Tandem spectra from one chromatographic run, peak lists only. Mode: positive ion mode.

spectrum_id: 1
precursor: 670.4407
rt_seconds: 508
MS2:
117.0966 | 7
175.1382 | 7
233.1775 | 2
389.2166 | 2
389.2485 | 3
505.2992 | 3
505.3342 | 3
563.3393 | 2
621.3867 | 3
670.4396 | 100
//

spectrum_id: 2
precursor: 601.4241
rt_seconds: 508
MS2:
115.0819 | 52
117.0962 | 100
157.1283 | 53
175.1378 | 92
313.2004 | 50
389.2518 | 96
481.2627 | 42
505.3306 | 60
539.3124 | 46
599.6965 | 48
//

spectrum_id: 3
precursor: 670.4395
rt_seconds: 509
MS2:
117.0589 | 3
117.0954 | 5
175.1373 | 4
233.1761 | 4
389.2524 | 3
447.2917 | 4
505.3000 | 3
563.3397 | 5
641.4294 | 3
670.4391 | 100
//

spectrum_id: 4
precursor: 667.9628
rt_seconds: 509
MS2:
117.0605 | 21
117.0963 | 40
175.1387 | 35
447.2605 | 24
447.2908 | 20
664.4522 | 35
664.7673 | 96
665.1003 | 100
665.4333 | 58
665.7704 | 30
//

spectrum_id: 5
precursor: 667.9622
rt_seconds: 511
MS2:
117.0596 | 22
117.0965 | 37
175.1368 | 34
389.2532 | 22
664.4545 | 42
664.7630 | 82
664.9607 | 28
665.0989 | 100
665.4365 | 60
665.7736 | 33
//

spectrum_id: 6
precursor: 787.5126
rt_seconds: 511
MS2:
103.0438 | 4
117.0966 | 10
157.1271 | 4
175.1368 | 5
186.1288 | 4
233.1770 | 3
389.2520 | 4
447.2973 | 4
739.4438 | 4
787.5139 | 100
//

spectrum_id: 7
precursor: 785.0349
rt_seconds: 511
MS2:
115.0802 | 38
117.0961 | 100
157.1269 | 50
175.1362 | 88
186.1281 | 45
389.2534 | 51
447.2932 | 44
681.4062 | 38
781.5267 | 62
782.0208 | 37
//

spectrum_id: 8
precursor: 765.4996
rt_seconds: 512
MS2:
99.0853 | 5
117.0965 | 10
157.1091 | 4
175.1370 | 7
233.1791 | 4
389.2518 | 4
447.2939 | 5
505.3351 | 4
637.3757 | 3
765.5002 | 100
//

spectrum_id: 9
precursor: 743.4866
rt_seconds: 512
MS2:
117.0958 | 6
175.1376 | 6
233.1788 | 4
389.2553 | 4
447.2943 | 3
505.3369 | 3
535.3124 | 3
651.3953 | 3
709.4366 | 3
743.4855 | 100
//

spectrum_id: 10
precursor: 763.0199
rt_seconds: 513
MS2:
103.0438 | 26
117.0958 | 100
157.1089 | 44
175.1371 | 79
186.1288 | 36
233.1786 | 43
447.2954 | 26
695.4207 | 33
753.4631 | 30
759.5089 | 42
//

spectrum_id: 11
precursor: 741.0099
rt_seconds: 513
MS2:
87.0503 | 25
117.0959 | 100
175.1362 | 64
233.1771 | 34
389.2557 | 31
447.2976 | 31
477.2758 | 28
593.3506 | 29
651.3895 | 28
737.4918 | 32
//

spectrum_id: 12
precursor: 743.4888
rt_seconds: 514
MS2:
117.0962 | 7
157.1085 | 3
175.1383 | 5
389.2538 | 5
419.2260 | 3
447.2940 | 3
535.3125 | 3
651.3915 | 4
709.4349 | 4
743.4874 | 100
//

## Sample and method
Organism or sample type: Mus musculus
Mass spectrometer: impact
Study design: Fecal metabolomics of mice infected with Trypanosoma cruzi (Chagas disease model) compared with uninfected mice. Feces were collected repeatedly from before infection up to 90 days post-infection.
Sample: health: Chagas disease (infected); method: LC-MS C18 positive ESI, maXis Impact; infection phase: post; time: day 17 post-infection; extract: 50% methanol; treatment: Trypanosoma cruzi infection (CL+Luc); material: feces; latitude and longitude as deposited: 32.84 N, 117.26 W
